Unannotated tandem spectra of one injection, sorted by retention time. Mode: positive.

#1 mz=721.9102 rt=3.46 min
strong (> 30 %)	718.9119 719.4115
medium (10–30 %)	719.9145 718.3839 710.3992 710.8969 481.2589
weak (≤ 10 %)	305.1584 133.0844 569.3051

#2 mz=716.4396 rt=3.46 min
strong (> 30 %)	716.4308
medium (10–30 %)	133.0859 707.9183 393.2101 708.4225 710.3978 710.9011
weak (≤ 10 %)	177.1136 437.2315 708.9247

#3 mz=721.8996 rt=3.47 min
strong (> 30 %)	721.8942 719.4134 718.9125 719.9146
medium (10–30 %)	718.3812 710.9058
weak (≤ 10 %)	133.0847 393.2069 710.4008 305.1541

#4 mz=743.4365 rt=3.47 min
strong (> 30 %)	741.4254 740.9257 740.3905
medium (10–30 %)	741.9286 732.4106 133.0853
weak (≤ 10 %)	739.4498 732.9080 481.2621 437.2320

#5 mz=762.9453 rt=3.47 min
strong (> 30 %)	762.9362 760.4636 760.9604
medium (10–30 %)	133.0867 759.3823 525.2791 394.2176 177.1123 221.1390 305.1626

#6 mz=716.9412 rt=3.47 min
strong (> 30 %)	716.9352 133.0864 181.0482 710.3984 707.9241
medium (10–30 %)	708.9146 481.2604 569.3112 708.4183 371.2243

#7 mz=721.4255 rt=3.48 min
strong (> 30 %)	718.9131 133.0857 719.9163 719.4121 710.4040
medium (10–30 %)	129.1021 613.3257 215.1387 718.3751 186.1257

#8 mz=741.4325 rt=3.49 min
strong (> 30 %)	741.4276 738.4474 738.9506 739.4512
medium (10–30 %)	133.0852 729.9440 481.2624 393.2081 732.4111 732.9167

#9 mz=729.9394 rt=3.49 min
strong (> 30 %)	729.9332
medium (10–30 %)	133.0848 727.4092 721.9249 437.2357 721.4244 177.1150 481.2664
weak (≤ 10 %)	134.0894 419.2338

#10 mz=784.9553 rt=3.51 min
strong (> 30 %)	784.9481 782.4730
medium (10–30 %)	782.9736 133.0854 481.2641 776.9335 776.4351 185.1342 283.1709 525.2873

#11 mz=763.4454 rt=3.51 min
strong (> 30 %)	763.4382 760.9600 760.4606 761.4671
medium (10–30 %)	133.0865 751.9463 393.2082 331.1736 752.4540
weak (≤ 10 %)	177.1112

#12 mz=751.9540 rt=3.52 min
strong (> 30 %)	751.9526 133.0843
medium (10–30 %)	437.2276 743.4241 331.1724 526.3004 482.2846 137.0563 748.9298 243.1130

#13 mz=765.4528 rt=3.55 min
strong (> 30 %)	762.9366 763.4426 133.0862 763.9456
medium (10–30 %)	349.1870 761.9642 177.1096 233.1243 269.1453 754.4342

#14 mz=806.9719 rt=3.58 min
strong (> 30 %)	806.9646 804.4895 804.9852 569.3176
medium (10–30 %)	133.0854 177.1086 283.1785 525.2892 239.1535 327.2020

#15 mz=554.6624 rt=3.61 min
strong (> 30 %)	554.6606 133.0861
medium (10–30 %)	551.3329 327.2079 552.0059 552.9822 459.2736 545.6628 539.9794 548.6533

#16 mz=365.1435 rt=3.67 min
strong (> 30 %)	195.1015 363.1765 243.0974 219.0898 331.1950 214.8785 265.1382 108.0460 193.0871 208.9627

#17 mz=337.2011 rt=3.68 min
strong (> 30 %)	337.2017 335.1801 335.2166 108.0853
medium (10–30 %)	121.0309 125.0667 127.0377 260.1024 310.1215 273.1520

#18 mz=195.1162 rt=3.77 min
strong (> 30 %)	195.1141
medium (10–30 %)	125.0362 139.0527 123.0191
weak (≤ 10 %)	133.1005 163.0699 135.0559 159.1007 106.0733 148.9995

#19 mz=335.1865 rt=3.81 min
strong (> 30 %)	335.1819 149.0599 150.0620 333.2027
medium (10–30 %)	118.0725 262.7154 225.9556 210.1573 297.0711 316.1342

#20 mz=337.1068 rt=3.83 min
strong (> 30 %)	337.1040
medium (10–30 %)	335.1821 279.0556 167.0032 258.9858
weak (≤ 10 %)	135.0505 335.2225 125.0980 297.0672 162.9989

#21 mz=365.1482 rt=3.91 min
strong (> 30 %)	243.0993 363.2209 111.0592 247.0909 275.0085 293.1757 97.9700 217.1051 305.1677 219.0887

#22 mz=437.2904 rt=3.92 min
strong (> 30 %)	437.2872
medium (10–30 %)	435.2283 435.2654 227.1238 361.6954 209.1277 345.1609
weak (≤ 10 %)	244.0346 123.0803 306.2196

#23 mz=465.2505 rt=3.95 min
strong (> 30 %)	227.1250 261.1093
medium (10–30 %)	228.1314 105.0643 262.1116 176.0220 121.0355
weak (≤ 10 %)	186.0824 222.1880 433.2481

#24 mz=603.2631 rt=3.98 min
strong (> 30 %)	365.1341
medium (10–30 %)	366.1354 367.1458 261.1086 433.1687 589.1986
weak (≤ 10 %)	117.0678 145.0698 469.2488 202.1135

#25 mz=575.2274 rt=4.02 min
strong (> 30 %)	337.1049 261.1104 338.1074
medium (10–30 %)	277.1923 262.1126 334.1761 340.0703 227.1376 335.2127 573.2335

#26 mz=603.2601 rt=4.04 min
strong (> 30 %)	365.1376 261.1091 366.1391
medium (10–30 %)	270.8210 433.7693
weak (≤ 10 %)	364.8710 115.0567 141.0914 127.1095 175.1182

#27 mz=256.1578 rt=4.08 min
strong (> 30 %)	163.0757 105.0323
medium (10–30 %)	164.0785
weak (≤ 10 %)	246.1387 106.0356 137.1263 219.2048 116.1147 144.0660 153.0873

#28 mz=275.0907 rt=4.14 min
strong (> 30 %)	275.0887
medium (10–30 %)	214.1214 217.0814
weak (≤ 10 %)	151.0672 166.0797 97.0258 257.0529 213.0961 213.9386 215.1238

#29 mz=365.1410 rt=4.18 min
strong (> 30 %)	363.2017 335.0887 298.8469 349.7190 303.1558 349.6893 265.1414 232.0811 202.1079 207.1703

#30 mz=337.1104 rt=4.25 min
strong (> 30 %)	335.2174
medium (10–30 %)	283.1591 245.1509 97.0629 107.0688 127.0736 169.0830 240.1031 128.1044 243.1410

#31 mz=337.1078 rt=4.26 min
strong (> 30 %)	337.1057 335.2140
medium (10–30 %)	335.1815
weak (≤ 10 %)	109.0611 123.0076 151.1428 277.1758 156.1354 203.0702 236.1454

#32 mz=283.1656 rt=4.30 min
strong (> 30 %)	107.0488
medium (10–30 %)	147.0788 108.0518 283.1628 189.1249
weak (≤ 10 %)	241.1362 97.1060 121.0726 189.0419 265.1533

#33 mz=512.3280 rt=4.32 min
strong (> 30 %)	363.2032 345.1933 364.2034
medium (10–30 %)	219.0912 237.1006 489.3037 327.1858 183.0687 201.0795 346.1975

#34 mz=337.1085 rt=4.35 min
strong (> 30 %)	337.1039
medium (10–30 %)	335.2278
weak (≤ 10 %)	151.0816 163.0800 213.1218 335.1689 280.2592 291.0485 317.2874 236.0995

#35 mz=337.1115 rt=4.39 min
strong (> 30 %)	167.0777 250.1191 303.1761 107.0831 139.0865 211.0661 285.1095 167.1120 303.2072 335.1793

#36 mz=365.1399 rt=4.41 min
strong (> 30 %)	365.1361
weak (≤ 10 %)	273.1852 363.2005 314.7854 225.1137 262.1235 359.1705 107.0400 133.0639 235.1292

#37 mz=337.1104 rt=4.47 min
strong (> 30 %)	166.0898 329.1506 125.0958 233.2003 165.9771 194.1856 221.9687 277.1295 305.0589 335.1850

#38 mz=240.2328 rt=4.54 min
strong (> 30 %)	240.2327
medium (10–30 %)	163.0735
weak (≤ 10 %)	105.0342 183.1731 221.1162 172.0899 183.0758 101.9532 124.0859

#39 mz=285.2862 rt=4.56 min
strong (> 30 %)	285.2890 240.2319
medium (10–30 %)	106.0849 241.2340
weak (≤ 10 %)	242.2317 211.1394 265.1900 270.2747 167.0396 255.0577

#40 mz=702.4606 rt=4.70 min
strong (> 30 %)	316.2832
medium (10–30 %)	280.2615 298.2711 317.2863
weak (≤ 10 %)	281.2582 353.1829 250.2561 318.2971 558.8961 410.1776

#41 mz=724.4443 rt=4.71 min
strong (> 30 %)	409.1621 410.1629
medium (10–30 %)	411.1704
weak (≤ 10 %)	316.2824 593.3275 235.1473 217.0992 261.1263 335.2209 156.0956

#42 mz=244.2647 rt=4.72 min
strong (> 30 %)	244.2631
medium (10–30 %)	227.1996
weak (≤ 10 %)	94.0409 200.1371 210.0712 228.2057 133.0707 201.0635 215.9202 146.0702

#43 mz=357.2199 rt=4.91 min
strong (> 30 %)	219.1740 139.0505 163.0741
medium (10–30 %)	203.1407 121.0398 105.0331
weak (≤ 10 %)	133.0982 105.0676 220.1757 201.1001

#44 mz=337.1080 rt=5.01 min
strong (> 30 %)	337.1037
medium (10–30 %)	335.2204
weak (≤ 10 %)	179.0364 236.2493 248.2017 109.0611 304.8748 309.0198 102.0457 127.1095

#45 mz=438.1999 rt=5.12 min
strong (> 30 %)	438.1971 435.2848 436.2913
medium (10–30 %)	417.2747 176.0167 159.0783 163.1132 121.0399 105.0677 122.0450

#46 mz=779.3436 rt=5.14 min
strong (> 30 %)	437.1906
medium (10–30 %)	371.3271 268.2642 438.1944
weak (≤ 10 %)	365.1467 439.1867 434.1813 223.1433 199.1176 235.1262

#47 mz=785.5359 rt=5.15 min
strong (> 30 %)	371.3266 268.2635
medium (10–30 %)	372.3293 269.2659

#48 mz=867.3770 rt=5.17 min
strong (> 30 %)	453.1666 454.1711
medium (10–30 %)	455.1742
weak (≤ 10 %)	437.1866 104.0640 647.3853

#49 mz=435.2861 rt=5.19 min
strong (> 30 %)	435.2839 135.0818 119.0865 121.0393
medium (10–30 %)	105.0683 418.2764 282.1382 281.1321 433.2461 261.1651

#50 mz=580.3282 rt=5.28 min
strong (> 30 %)	337.1049 338.1052
medium (10–30 %)	335.2200 547.3470
weak (≤ 10 %)	338.3000 339.3093 453.2461 496.2560 339.1079 128.0639

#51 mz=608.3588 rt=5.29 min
strong (> 30 %)	365.1367 366.1354
medium (10–30 %)	227.1286
weak (≤ 10 %)	435.2447 588.5768 111.0781 368.9994 345.1699 107.0873 203.0362

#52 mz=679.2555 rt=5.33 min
strong (> 30 %)	365.1346 337.1042 338.1056 366.1388
medium (10–30 %)	367.1385 366.2319
weak (≤ 10 %)	106.0406 535.2328 241.1147 133.9667

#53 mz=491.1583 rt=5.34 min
strong (> 30 %)	334.0967
medium (10–30 %)	149.0601 475.1057 105.0328 335.0985
weak (≤ 10 %)	371.0810 267.0525

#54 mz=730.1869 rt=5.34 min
strong (> 30 %)	434.0735 416.0633 149.0579 435.0826
medium (10–30 %)	150.0621 417.0692 179.0008 105.0337 238.0276 413.2748

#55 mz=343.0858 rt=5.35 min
strong (> 30 %)	105.0333 149.0589 343.0827 283.0260
medium (10–30 %)	163.0745 265.0154 267.0166 269.0097 106.0372
weak (≤ 10 %)	341.0854

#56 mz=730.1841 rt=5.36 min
strong (> 30 %)	434.0769 416.0658 149.0589
medium (10–30 %)	435.0801 105.0312 197.0097 417.0729 160.9888 215.0239 730.1782

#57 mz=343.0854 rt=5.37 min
strong (> 30 %)	343.0816 105.0328 149.0595 163.0759
medium (10–30 %)	150.0656 283.0309 265.0169 267.0179 220.9899 284.0304

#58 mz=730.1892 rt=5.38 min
strong (> 30 %)	434.0764 416.0651
medium (10–30 %)	435.0765 160.9890 149.0570 284.0697 150.0634 438.0655
weak (≤ 10 %)	571.2785 165.0996

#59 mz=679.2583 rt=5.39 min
strong (> 30 %)	365.1363 337.1035
medium (10–30 %)	366.1388
weak (≤ 10 %)	338.1063 504.9523 249.0637 143.1068 321.2413 348.2150 676.4655

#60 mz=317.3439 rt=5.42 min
strong (> 30 %)	149.0593
medium (10–30 %)	105.0334 150.0639
weak (≤ 10 %)	107.0831 245.2242 263.2375 151.0659 109.1005

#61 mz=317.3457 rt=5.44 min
strong (> 30 %)	149.0593
medium (10–30 %)	105.0327 150.0633
weak (≤ 10 %)	169.1219 155.1101 245.2291 281.2517 263.2427 268.1317 156.0287

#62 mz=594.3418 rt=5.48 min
strong (> 30 %)	337.1059
medium (10–30 %)	338.1076 311.1296
weak (≤ 10 %)	329.1341 339.1063 312.1339 335.2185

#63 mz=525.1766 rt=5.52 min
strong (> 30 %)	525.1722
medium (10–30 %)	429.2923 451.2167 473.3433 487.3365
weak (≤ 10 %)	135.1174 342.2455 123.0825 141.0961 493.3838

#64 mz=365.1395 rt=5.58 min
strong (> 30 %)	365.1351 363.1548
weak (≤ 10 %)	150.9668 123.0075 199.1595 323.1302 113.0988 290.1334 359.1400 201.8339

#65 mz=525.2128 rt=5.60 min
strong (> 30 %)	525.2067
medium (10–30 %)	397.4890
weak (≤ 10 %)	456.3711 144.0898 135.0805 145.0676 242.0541 353.1408 291.1877 341.1981

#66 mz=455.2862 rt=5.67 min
strong (> 30 %)	455.2844 266.1085
medium (10–30 %)	267.1722 188.1492
weak (≤ 10 %)	296.2101 385.3197 436.2202 453.1474 139.1546 267.1202

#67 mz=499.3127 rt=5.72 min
strong (> 30 %)	499.3095
medium (10–30 %)	261.1086 310.1349 457.3320 462.3458 188.1221 227.1575
weak (≤ 10 %)	309.2054 337.2328 442.2875

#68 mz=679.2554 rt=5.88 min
strong (> 30 %)	337.1041 365.1343 338.1072
medium (10–30 %)	366.1328
weak (≤ 10 %)	353.1930 317.1800 133.0868 128.0999 241.1547 571.0126

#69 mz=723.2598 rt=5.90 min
strong (> 30 %)	381.1092 385.2679 382.1122
medium (10–30 %)	383.1085
weak (≤ 10 %)	196.0957 493.1962 229.2009 386.2724 179.0019 119.0821

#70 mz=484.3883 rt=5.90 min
strong (> 30 %)	467.3576 484.3817 468.3605 229.2170
medium (10–30 %)	327.2007 133.0859 273.2430 283.1768 423.3268 105.0352

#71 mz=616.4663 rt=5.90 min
strong (> 30 %)	616.4636 599.4393
medium (10–30 %)	221.1368 229.2157
weak (≤ 10 %)	610.9411 273.2399 177.1163 601.4490 185.1879 309.1892

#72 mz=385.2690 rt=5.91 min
strong (> 30 %)	385.2669 196.0934
medium (10–30 %)	138.0896
weak (≤ 10 %)	133.0886 146.0920 197.0959 166.0848 195.0983 188.0948 149.1307

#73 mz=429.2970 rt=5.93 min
strong (> 30 %)	429.2917
medium (10–30 %)	182.1148 196.0932
weak (≤ 10 %)	141.0872 138.0869 234.1214 323.3656 323.3161 348.1487 214.1422

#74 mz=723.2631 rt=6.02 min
strong (> 30 %)	381.1099
medium (10–30 %)	382.1107 383.1096 379.1492
weak (≤ 10 %)	365.1348 223.1376 535.3028 662.3852 719.4192 163.0829

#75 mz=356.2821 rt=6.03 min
strong (> 30 %)	163.0754 105.0336
medium (10–30 %)	227.1262
weak (≤ 10 %)	356.2831

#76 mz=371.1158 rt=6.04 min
strong (> 30 %)	163.0748 371.1131 105.0337
weak (≤ 10 %)	164.0794 368.1461 309.0900 369.1212 106.0367 209.0332 315.0432

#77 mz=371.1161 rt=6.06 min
strong (> 30 %)	163.0754 371.1138 105.0333
medium (10–30 %)	164.0802 368.1409
weak (≤ 10 %)	309.0953 369.1160 293.0381 106.0368 310.0952

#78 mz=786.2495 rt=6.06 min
strong (> 30 %)	444.0954 462.1043
medium (10–30 %)	445.0954 463.1103 105.0350 163.0741 160.9940 300.0308 197.0102
weak (≤ 10 %)	215.0196

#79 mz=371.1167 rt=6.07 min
strong (> 30 %)	163.0744 105.0328 371.1143
medium (10–30 %)	164.0752 106.0365 369.1142 310.0956
weak (≤ 10 %)	165.0818 262.2297 332.1549

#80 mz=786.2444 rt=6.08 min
strong (> 30 %)	444.0972 462.1035
medium (10–30 %)	463.1096 105.0323 197.0124 445.1015 160.9886 179.0000 365.1311
weak (≤ 10 %)	446.0957

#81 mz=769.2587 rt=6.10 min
strong (> 30 %)	427.1053 428.1146
medium (10–30 %)	445.1190 197.0090 105.0330 179.0003 365.1343 366.1385
weak (≤ 10 %)	399.1075 446.1204

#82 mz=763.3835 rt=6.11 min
strong (> 30 %)	421.2329
medium (10–30 %)	422.2352 365.1353
weak (≤ 10 %)	221.0551 435.0890 423.2347 366.1377

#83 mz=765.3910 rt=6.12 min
strong (> 30 %)	421.2329
medium (10–30 %)	422.2389 427.1104 445.1085 365.1311
weak (≤ 10 %)	221.0532 146.9812 366.1402 423.2454 321.1424

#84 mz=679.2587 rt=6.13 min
strong (> 30 %)	365.1357 337.1052
medium (10–30 %)	366.1384 338.1082
weak (≤ 10 %)	319.1992 485.2548 153.1294 355.2191 240.0018 243.0949

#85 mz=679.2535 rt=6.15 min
strong (> 30 %)	365.1346 337.1032
medium (10–30 %)	366.1381
weak (≤ 10 %)	338.1086 475.2725 335.1875 221.1402 542.3633 637.1372 629.3773

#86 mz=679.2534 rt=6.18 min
strong (> 30 %)	365.1353
medium (10–30 %)	366.1402 337.1037
weak (≤ 10 %)	338.1025 367.1453 335.1252

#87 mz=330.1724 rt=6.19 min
strong (> 30 %)	149.0234 91.0535 149.0593 205.0843
medium (10–30 %)	121.0273 105.0325 206.0905 264.2684 91.0213 150.0268

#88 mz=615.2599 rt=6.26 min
strong (> 30 %)	337.1039 227.1995
medium (10–30 %)	335.1237 301.1435 437.2051 228.2036 255.2390 338.1091 466.2258
weak (≤ 10 %)	512.5673

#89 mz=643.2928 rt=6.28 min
strong (> 30 %)	365.1354 366.1367
weak (≤ 10 %)	367.1126 309.2823 255.2328 363.1190 215.1383 367.1442

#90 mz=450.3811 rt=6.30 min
strong (> 30 %)	145.1217
medium (10–30 %)	217.1795 146.1245 433.3504
weak (≤ 10 %)	434.3545 289.2354 371.2012 365.1322 321.1386 361.2869

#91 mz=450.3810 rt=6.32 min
strong (> 30 %)	145.1222
medium (10–30 %)	146.1234
weak (≤ 10 %)	435.3212 119.0858 289.2379 409.1441 169.0807 434.3415 442.7977 241.1767

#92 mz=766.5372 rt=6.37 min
strong (> 30 %)	766.5360
medium (10–30 %)	749.5104 750.5048 133.0853
weak (≤ 10 %)	675.3729 365.1393 469.2238 584.5806 657.7107 235.1263

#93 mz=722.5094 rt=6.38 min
strong (> 30 %)	722.5020 379.1515
medium (10–30 %)	365.1363 706.4709 705.4763 121.0649
weak (≤ 10 %)	133.0864 131.0785 337.1049 291.2286

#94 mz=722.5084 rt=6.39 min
strong (> 30 %)	722.5023
medium (10–30 %)	379.1503 705.4728 247.2098
weak (≤ 10 %)	380.1545 365.1326 291.2320 381.1125 271.1517 271.0208

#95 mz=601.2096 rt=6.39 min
strong (> 30 %)	601.2047
medium (10–30 %)	594.4281
weak (≤ 10 %)	244.1560 301.2305 365.1349 430.2448 149.0943 188.1084 283.1627 334.7218

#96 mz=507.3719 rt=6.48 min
strong (> 30 %)	507.3672 498.8570 499.3572 429.3195
medium (10–30 %)	501.3319 501.8283 505.8605 414.7607 133.0856 491.3833

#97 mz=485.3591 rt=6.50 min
strong (> 30 %)	485.3528 477.3390 476.8417 479.3168
medium (10–30 %)	482.4025 392.7483 483.8540 477.8442 483.4056 395.2276

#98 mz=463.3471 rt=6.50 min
strong (> 30 %)	454.8286 455.3336 457.3076 461.8387
medium (10–30 %)	133.0868 457.8087 301.2763 455.8301 458.3039 370.7313

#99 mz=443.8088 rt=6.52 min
strong (> 30 %)	435.2927 443.8074 432.8130 351.1962 435.7960 441.3221 433.8202
medium (10–30 %)	436.2927 433.3161 177.1121

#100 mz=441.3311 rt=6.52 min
strong (> 30 %)	432.8133 435.2933 433.3206 441.3288
medium (10–30 %)	435.7951 351.1954 424.3041 433.8200 439.8226 133.0849

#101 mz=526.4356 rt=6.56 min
strong (> 30 %)	509.4036 526.4293 327.1994
medium (10–30 %)	133.0861 510.4132 221.1363 283.1729 507.3884 177.1141 315.2857

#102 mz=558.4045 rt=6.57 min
strong (> 30 %)	558.4003 549.8856
medium (10–30 %)	133.0843 552.3704 556.4520 125.1003 550.3878 221.1379
weak (≤ 10 %)	177.1121 163.0726

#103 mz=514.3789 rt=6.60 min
strong (> 30 %)	512.4145 514.3734 495.3903
medium (10–30 %)	505.8617 506.3651 133.0857 177.1129
weak (≤ 10 %)	496.3931 506.8588 508.8440

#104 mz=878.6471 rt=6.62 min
strong (> 30 %)	878.6442
weak (≤ 10 %)	133.0848 861.6195 283.2601 285.2644 781.5320 397.2453 679.4276 862.6086 89.0613

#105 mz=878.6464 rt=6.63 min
strong (> 30 %)	878.6417
medium (10–30 %)	781.5325
weak (≤ 10 %)	861.6147 782.5234 265.1593 862.6229 233.0670 485.3073 871.5599 784.5444

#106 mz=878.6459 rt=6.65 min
strong (> 30 %)	878.6408
medium (10–30 %)	283.2610
weak (≤ 10 %)	862.6120 861.6292 783.5380 399.3184 781.5331 863.6237 245.1478 278.1033

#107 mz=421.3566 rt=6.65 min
strong (> 30 %)	407.3352
medium (10–30 %)	239.1494 133.0842 177.1111
weak (≤ 10 %)	213.2195 257.2438 377.3141 301.2753 318.1949 408.3400

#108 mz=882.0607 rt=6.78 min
strong (> 30 %)	283.2616 882.0496 880.0808
medium (10–30 %)	879.5762 284.2650 879.4895
weak (≤ 10 %)	133.0882 285.2650 587.4297 591.3587

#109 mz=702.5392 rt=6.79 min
strong (> 30 %)	702.5360
medium (10–30 %)	685.5067
weak (≤ 10 %)	133.0852 686.5140 283.2628 177.1097 503.3091 221.1382 697.4376 271.2602

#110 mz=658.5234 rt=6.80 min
strong (> 30 %)	641.4821 642.4899
medium (10–30 %)	459.2779 133.0848 643.4883 315.2861 177.1114 161.1129 283.2601 221.1416

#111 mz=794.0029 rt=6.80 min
strong (> 30 %)	794.0005 283.2631 791.5262 284.2667 792.0184 790.5860
medium (10–30 %)	791.5788 177.1109 133.0862 243.1194

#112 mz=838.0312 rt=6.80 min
strong (> 30 %)	283.2633 838.0242 835.5491 836.0510
medium (10–30 %)	284.2645 133.0839 796.9904 797.4759 796.4801 177.1138

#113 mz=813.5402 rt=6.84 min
strong (> 30 %)	283.2636 813.5396 284.2679
medium (10–30 %)	133.0859 811.5025 155.0716 382.2070 775.9637
weak (≤ 10 %)	423.2512 741.3998

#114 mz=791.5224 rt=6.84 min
strong (> 30 %)	283.2618 791.5234
medium (10–30 %)	243.1201 133.0859 437.2258 177.1111 788.4738
weak (≤ 10 %)	287.1485 153.0505 736.0339

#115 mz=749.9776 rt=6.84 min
strong (> 30 %)	283.2626 749.9767 747.4988 747.9998
medium (10–30 %)	746.5598 284.2664 481.2662 747.5602 133.0857
weak (≤ 10 %)	243.1195

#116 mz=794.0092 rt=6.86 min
strong (> 30 %)	283.2625 793.9992 792.0224 791.5188 790.5867
medium (10–30 %)	133.0852 284.2678 791.5911 783.5156 177.1139

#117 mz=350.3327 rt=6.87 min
strong (> 30 %)	151.0962
medium (10–30 %)	333.2956 152.0988 133.0842 107.0727
weak (≤ 10 %)	127.1480 267.8846 229.0566 156.0288 280.8857

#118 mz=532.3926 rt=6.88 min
strong (> 30 %)	532.3896
medium (10–30 %)	283.2556 529.3552 147.1007 254.1509 240.1095 339.1779 175.1500 464.0145 146.0921

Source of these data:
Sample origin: Homo sapiens
Acquired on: maXis
Study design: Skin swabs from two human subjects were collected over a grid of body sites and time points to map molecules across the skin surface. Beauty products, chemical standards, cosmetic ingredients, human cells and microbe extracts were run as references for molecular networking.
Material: skin swab
Title: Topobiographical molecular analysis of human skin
